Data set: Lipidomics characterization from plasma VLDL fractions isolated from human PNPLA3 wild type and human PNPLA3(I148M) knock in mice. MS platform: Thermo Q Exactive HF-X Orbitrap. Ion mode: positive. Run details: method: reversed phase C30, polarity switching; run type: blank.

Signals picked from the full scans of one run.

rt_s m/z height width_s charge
1040 327.1776 2.1e5 14 -
1040 221.1759 2.0e5 14 -
1040 507.4723 1.9e5 6 -
1040 366.1394 1.8e5 12 -
1040 295.1877 2.5e5 123 -
1040 207.0853 2.0e5 4 -
1040 832.2416 1.9e5 7 -
1040 513.4197 1.8e5 23 -
1040 690.6965 1.7e5 11 -
1041 274.2013 1.7e5 10 -
1042 456.4202 3.5e5 8 -
1042 1008.8666 2.2e5 7 -
1042 231.1349 2.0e5 10 -
1042 746.6625 2.0e5 7 -
1042 244.1405 1.8e5 20 -
1042 579.5738 1.8e5 5 -
1042 965.8647 1.8e5 9 -
1042 224.8329 1.8e5 5 -
1042 266.1475 1.7e5 5 -
1043 265.2385 1.9e5 28 -
1043 965.9145 1.6e5 17 -
1043 243.0193 1.6e5 21 -
1044 227.1865 2.5e5 150 -
1044 761.2213 2.1e5 19 -
1044 567.4916 1.8e5 5 -
1044 280.1759 1.7e5 7 -
1045 577.5137 4.9e5 93 -
1045 385.2924 2.5e5 78 -
1045 469.3932 2.0e5 10 -
1045 204.1594 1.8e5 14 -
1045 309.1305 1.7e5 8 -
1045 731.7220 1.7e5 9 -
1046 267.1568 2.1e5 15 -
1046 475.4624 2.0e5 15 -
1046 285.2980 1.9e5 9 -
1046 255.1448 1.6e5 8 -
1047 542.4266 2.2e5 40 -
1047 237.1336 1.7e5 11 -
1047 719.6500 2.5e5 16 -
1047 421.3519 2.5e5 48 -
1047 360.3236 2.2e5 38 -
1047 710.6164 2.2e5 10 -
1047 526.5019 2.1e5 7 -
1047 575.5508 1.7e5 9 -
1047 309.2031 1.7e5 9 -
1047 241.0957 1.4e5 5 -
1048 504.4971 2.7e5 102 -
1048 595.5236 2.3e5 18 -
1048 343.1538 2.2e5 17 -
1048 785.6880 2.0e5 9 -
1048 393.3329 1.6e5 6 -
1048 791.6899 1.5e5 8 -
1049 260.1353 2.5e5 50 -
1049 323.1454 2.4e5 18 -
1049 360.1804 2.2e5 26 -
1049 325.1982 2.1e5 116 -
1049 453.3982 2.0e5 12 -
1049 219.0857 1.5e5 6 -
1050 703.5399 2.3e5 46 -
1051 345.1882 2.4e5 250 -
1051 219.1450 2.3e5 137 -
1051 217.1197 1.7e5 10 -
1052 295.1877 2.6e5 12 -
1052 215.2199 1.9e5 18 -
1052 282.1174 1.6e5 15 -
1052 302.2337 1.6e5 4 -
1052 214.1801 1.6e5 10 -
1053 248.1240 2.1e5 27 -
1053 240.1452 2.0e5 63 -
1053 339.0516 1.9e5 4 -
1054 706.5937 2.2e5 23 -
1054 343.2242 1.8e5 8 -
1054 323.1823 1.7e5 13 -
1055 469.3931 2.5e5 30 -
1055 229.1658 2.5e5 81 -
1055 295.2490 2.4e5 35 -
1055 736.6407 2.4e5 86 -
1055 231.1200 2.3e5 6 -
1055 725.6883 2.3e5 47 -
1055 265.2021 2.2e5 14 -
1055 551.5417 2.2e5 10 -
1055 291.2536 2.2e5 10 -
1055 518.5130 2.0e5 15 -
1055 340.3322 1.9e5 20 -
1055 313.1980 1.9e5 4 -
1055 651.5859 1.8e5 8 -
1055 407.3344 1.7e5 5 -
1055 413.3238 1.7e5 7 -
1056 223.1917 4.6e5 108 -
1056 203.1390 2.5e5 51 -
1056 210.1794 2.4e5 41 -
1056 285.2980 2.4e5 11 -
1056 540.5172 2.2e5 181 -
1056 1008.2921 2.1e5 4 -
1056 257.1721 1.7e5 18 -
1056 832.2412 1.6e5 8 -
1056 248.1351 1.6e5 8 -
1056 213.1709 1.6e5 6 -
1057 523.5101 2.7e5 102 -
1057 288.9218 2.2e5 27 -
1058 453.3251 2.1e5 24 -
1059 1027.9135 3.3e5 11 1
1059 265.1656 2.4e5 38 -
1059 257.1606 2.0e5 24 -
1059 557.4460 1.9e5 8 -
1059 248.0453 1.9e5 24 -
1059 452.3581 1.8e5 23 -
1059 634.5778 1.6e5 10 -
1060 919.8805 4.3e5 5 1
1060 395.3498 4.0e5 7 -
1060 956.8758 2.9e5 4 -
1060 356.2852 2.7e5 37 -
1060 210.1601 1.9e5 12 -
1060 283.0700 1.5e5 8 -
1061 420.3318 2.0e5 10 -
1061 338.1078 2.4e5 82 -
1061 987.8954 2.3e5 26 -
1061 290.2334 2.0e5 10 -
1061 280.1759 1.9e5 10 -
1062 740.7007 3.0e5 93 -
1062 437.1933 2.5e5 127 -
1062 313.1166 2.4e5 29 -
1062 649.6291 2.2e5 34 -
1062 337.2342 2.0e5 11 -
1062 283.1873 1.8e5 6 -
1062 541.4508 1.7e5 7 -
1062 302.2336 1.5e5 7 -
1063 732.5472 2.3e5 35 -
1063 546.2856 2.1e5 9 -
1063 305.0290 2.0e5 16 -
1065 252.1810 1.8e5 9 -
1065 607.6051 1.7e5 15 -
1065 267.1571 1.4e5 7 -
1066 987.8454 4.7e5 6 -
1066 965.8649 4.0e5 7 1
1066 339.0514 1.8e5 10 -
1066 408.3323 1.7e5 6 -
1066 798.7198 1.6e5 7 -
1067 311.1826 2.4e5 11 -
1067 579.5736 2.3e5 22 -
1067 226.1298 2.1e5 16 -
1067 283.2128 2.1e5 30 -
1067 210.1794 2.0e5 17 -
1067 595.5236 1.7e5 5 -
1068 618.5613 3.0e5 11 -
1068 663.5812 2.0e5 17 -
1068 271.1763 1.9e5 9 -
1068 261.1962 1.6e5 7 -
1068 719.6509 2.1e5 7 -
1068 280.0966 2.0e5 21 -
1068 406.2931 2.0e5 7 -
1068 701.7293 1.8e5 8 -
1068 483.2717 1.8e5 11 -
1068 593.5909 1.6e5 3 -
1069 744.6712 4.5e5 135 -
1069 340.3320 2.5e5 35 -
1069 252.1446 2.1e5 17 -
1069 214.1800 1.8e5 9 -
1070 207.0854 2.2e5 28 -
1070 244.1404 2.0e5 7 -
1070 231.1198 1.5e5 8 -
1071 420.3317 2.0e5 7 -
1071 409.2547 2.0e5 17 -
1071 690.6951 1.8e5 11 -
1072 244.1655 2.4e5 43 -
1072 624.6111 2.4e5 40 -
1072 313.9961 2.2e5 69 -
1072 1042.9270 2.2e5 8 -
1072 425.3661 2.1e5 58 -
1072 619.5281 2.0e5 4 -
1072 308.2430 1.9e5 14 -
1072 601.4722 1.8e5 6 -
1073 723.5155 2.9e5 31 -
1073 290.2336 2.4e5 8 -
1073 202.1380 2.0e5 15 -
1073 262.1128 2.0e5 23 -
1073 1008.8672 1.9e5 25 -
1073 430.3642 1.7e5 13 -
1073 677.6595 1.6e5 5 -
1074 211.1804 2.5e5 203 -
1074 221.1758 2.0e5 38 -
1074 260.1352 1.9e5 29 -
1074 646.6689 1.9e5 12 -
1074 327.1776 1.8e5 12 -
1075 213.1097 4.1e5 305 -
1075 351.3297 2.8e5 74 -
1075 475.4623 2.1e5 19 -
1075 665.4603 2.0e5 16 -
1075 268.1397 2.0e5 53 -
1075 633.5765 4.2e5 113 -
1075 706.5932 2.3e5 20 -
1075 875.7563 2.2e5 20 -
1075 356.2852 2.2e5 29 -
1075 707.4917 2.1e5 42 -
1075 381.1494 1.9e5 31 -
1075 590.5301 1.9e5 10 -
1076 311.2558 2.6e5 156 -
1076 287.1465 2.1e5 29 -
1076 255.2178 2.0e5 16 -
1076 309.2031 2.0e5 10 -
1076 535.5473 1.9e5 7 -
1076 269.1606 1.9e5 33 -
1076 231.1350 1.8e5 17 -
1077 1052.9481 3.7e5 6 -
1077 1025.9322 3.1e5 4 -
1077 369.2975 2.7e5 283 -
1077 224.8339 2.7e5 22 -
1077 1142.0184 2.6e5 5 -
1077 279.1814 2.5e5 17 -
1077 393.3328 2.4e5 15 -
1077 272.9695 2.3e5 17 -
1077 295.2127 1.9e5 15 -
1077 313.1165 1.9e5 13 -
1078 744.5931 3.9e5 5 -
1078 210.1601 2.3e5 33 -
1078 1051.9495 2.2e5 4 -
1078 279.1579 1.7e5 12 -
1079 727.5665 2.6e5 5 -
1079 297.1669 2.6e5 6 -
1079 651.5858 1.9e5 12 -
1079 617.5803 1.8e5 7 -
1080 988.8495 2.9e5 3 -
1080 965.8641 2.7e5 8 -
1080 360.1802 2.2e5 35 -
1080 681.5940 2.2e5 12 -
1080 652.6426 2.2e5 19 -
1080 249.1552 2.0e5 16 -
1080 509.4745 1.7e5 11 -
1081 214.0498 2.4e5 67 -
1081 453.3249 2.1e5 9 -
1081 575.5874 1.8e5 5 -
1081 219.0858 1.7e5 10 -
1082 311.1826 2.2e5 9 -
1082 703.5405 2.2e5 25 -
1082 707.4914 1.9e5 9 -
1082 244.1403 1.6e5 16 -
1082 542.4265 2.2e5 24 -
1082 338.2174 2.0e5 22 -
1082 214.1800 1.5e5 7 -
1083 248.1350 1.9e5 17 -
1083 1042.9277 1.9e5 5 -
1083 567.4920 1.8e5 6 -
1084 639.5830 2.7e5 155 -
1085 761.2209 2.3e5 23 -
1085 305.0289 2.0e5 13 -
1085 252.1445 1.9e5 10 -
1085 203.1389 1.9e5 21 -
1086 268.1020 2.2e5 30 -
1086 409.2546 2.1e5 16 -
1086 266.1472 1.7e5 6 -
1087 215.2198 1.9e5 28 -
1087 406.2927 1.8e5 9 -
1087 537.5048 1.7e5 4 -
1087 540.5168 1.6e5 7 -
1088 341.1932 2.5e5 132 -
1088 546.2856 2.4e5 10 -
1088 432.2803 2.1e5 27 -
1088 227.2116 2.0e5 11 -
1088 248.0454 1.9e5 11 -
1088 210.1794 1.8e5 17 -
1088 541.4507 1.8e5 8 -
1088 301.1262 1.6e5 9 -
1089 714.6881 4.8e5 6 -
1089 279.1814 2.5e5 17 -
1089 204.1173 2.4e5 74 -
1089 677.6911 2.3e5 3 -
1089 241.2021 2.3e5 55 -
1089 309.2278 2.2e5 64 -
1089 343.2241 1.7e5 20 -
1089 269.1604 1.8e5 9 -
1089 202.1436 1.8e5 12 -
1089 309.2034 1.7e5 5 -
1090 325.1982 2.7e5 26 -
1090 212.1586 2.6e5 332 -
1090 219.1450 2.6e5 29 -
1090 280.1757 2.3e5 7 -
1090 745.7553 2.2e5 10 -
1090 513.4196 2.1e5 10 -
1090 254.1609 1.9e5 9 -
1090 615.6188 1.8e5 9 -
1090 392.2876 1.7e5 7 -
1091 339.0513 2.4e5 33 -
1091 252.1809 2.1e5 9 -
1091 265.1325 1.7e5 10 -
1091 575.5521 1.6e5 6 -
1092 311.1825 1.9e5 9 -
1092 294.9386 1.7e5 9 -
1093 360.3235 1.8e5 6 -
1093 323.1824 1.8e5 11 -
1093 384.3471 1.7e5 7 -
1094 202.1380 2.0e5 6 -
1094 293.1724 1.8e5 6 -
1095 706.5935 2.4e5 13 -
1095 739.7038 2.0e5 11 -
1095 730.6859 1.9e5 6 -
1095 308.2431 1.8e5 10 -
1095 293.1966 2.2e5 7 -
1095 249.1554 1.9e5 6 -
1095 518.2597 1.5e5 8 -
1096 560.5597 2.2e5 15 -
1096 313.1165 2.2e5 5 -
1096 262.1131 2.1e5 16 -
1096 323.1451 2.0e5 15 -
1096 483.2718 2.0e5 10 -
1096 257.1607 1.9e5 12 -
1096 407.3343 1.8e5 9 -
1097 287.1464 2.4e5 21 -
1097 265.1656 2.3e5 18 -
1097 475.4625 2.0e5 18 -
1097 227.2117 1.9e5 3 -
1097 203.1388 1.8e5 5 -
1098 226.1743 4.4e5 633 -
1098 542.4265 2.6e5 19 -
1098 297.1669 2.1e5 10 -
1098 280.1757 1.9e5 7 -
1098 381.1491 1.9e5 9 -
1098 281.2334 1.7e5 9 -
1099 302.2335 2.1e5 12 -
1099 268.1020 2.0e5 7 -
1100 649.6590 2.7e5 20 -
1100 388.2540 2.7e5 251 -
1100 409.1983 2.0e5 9 -
1101 351.3295 2.5e5 12 -
1101 241.1294 2.2e5 66 -
1101 337.2343 2.0e5 13 -
1101 590.5303 1.9e5 17 -
1102 761.6704 4.1e5 31 -
1102 265.2021 2.3e5 57 -
1102 295.2490 2.1e5 14 -
1102 546.2855 1.8e5 5 -
1102 309.2031 1.7e5 7 -
1102 255.2177 2.4e5 18 -
1102 798.7202 2.3e5 20 -
1103 207.0853 2.4e5 15 -
1103 453.3252 2.2e5 33 -
1105 290.2336 2.7e5 27 -
1105 512.3011 2.4e5 18 -
1105 859.7613 2.4e5 8 -
1105 701.7290 2.3e5 18 -
1105 202.1380 1.9e5 11 -
1105 651.5862 1.7e5 4 -
1106 344.1760 3.9e5 368 -
1106 227.1865 2.5e5 48 -
1106 265.1656 2.4e5 17 -
1106 356.2852 2.1e5 3 -
1106 252.1446 2.1e5 11 -
1106 305.0290 1.8e5 10 -
1106 420.3321 1.8e5 5 -
1107 249.1706 2.6e5 150 -
1107 414.2696 2.5e5 216 -
1107 365.1921 1.9e5 13 -
1107 1072.9429 1.7e5 5 -
1108 231.1591 2.7e5 150 -
1108 635.6367 2.3e5 4 -
1108 230.2478 2.3e5 31 -
1108 706.6411 1.7e5 10 -
1109 578.5504 3.8e5 28 -
1109 1142.0161 3.8e5 4 1
1109 1051.9504 3.5e5 4 -
1109 313.9960 2.4e5 38 -
1109 329.1932 2.4e5 17 -
1109 272.9695 2.0e5 7 -
1109 745.7543 2.0e5 8 -
1109 293.1967 2.0e5 7 -
1109 554.5327 4.5e5 43 -
1109 568.5484 3.2e5 137 -
1109 302.2335 2.0e5 9 -
1110 719.6480 2.5e5 9 -
1110 288.2531 2.4e5 10 -
1110 575.5515 2.0e5 14 -
1111 508.4914 2.3e5 6 -
1111 360.1801 2.3e5 10 -
1112 224.8319 3.1e5 15 -
1112 759.7528 3.0e5 9 -
1112 652.6419 2.4e5 7 -
1112 228.2321 2.4e5 24 -
1112 210.1793 1.8e5 6 -
1112 717.6698 1.8e5 5 -
1113 205.1447 4.4e5 296 -
1113 751.6325 3.7e5 237 -
1113 547.5561 3.7e5 81 -
1113 1325.1864 3.3e5 6 1
1113 351.3296 3.2e5 73 -
1113 1310.1695 3.1e5 5 -
1113 987.8455 2.5e5 7 -
1113 729.7592 2.0e5 8 -
1113 791.6884 1.8e5 10 -
1114 425.3661 2.3e5 21 -
1114 281.1720 2.1e5 11 -
1114 202.1437 2.0e5 10 -
1114 489.4781 1.8e5 4 -
1115 518.5129 2.7e5 68 -
1115 790.5891 2.1e5 5 -
1115 509.4745 1.9e5 8 -
1116 596.5796 3.7e5 173 -
1116 319.2842 2.5e5 66 -
1116 265.2385 2.1e5 61 -
1116 279.1814 2.1e5 10 -
1116 232.1544 3.0e5 59 -
1116 665.4604 2.0e5 8 -
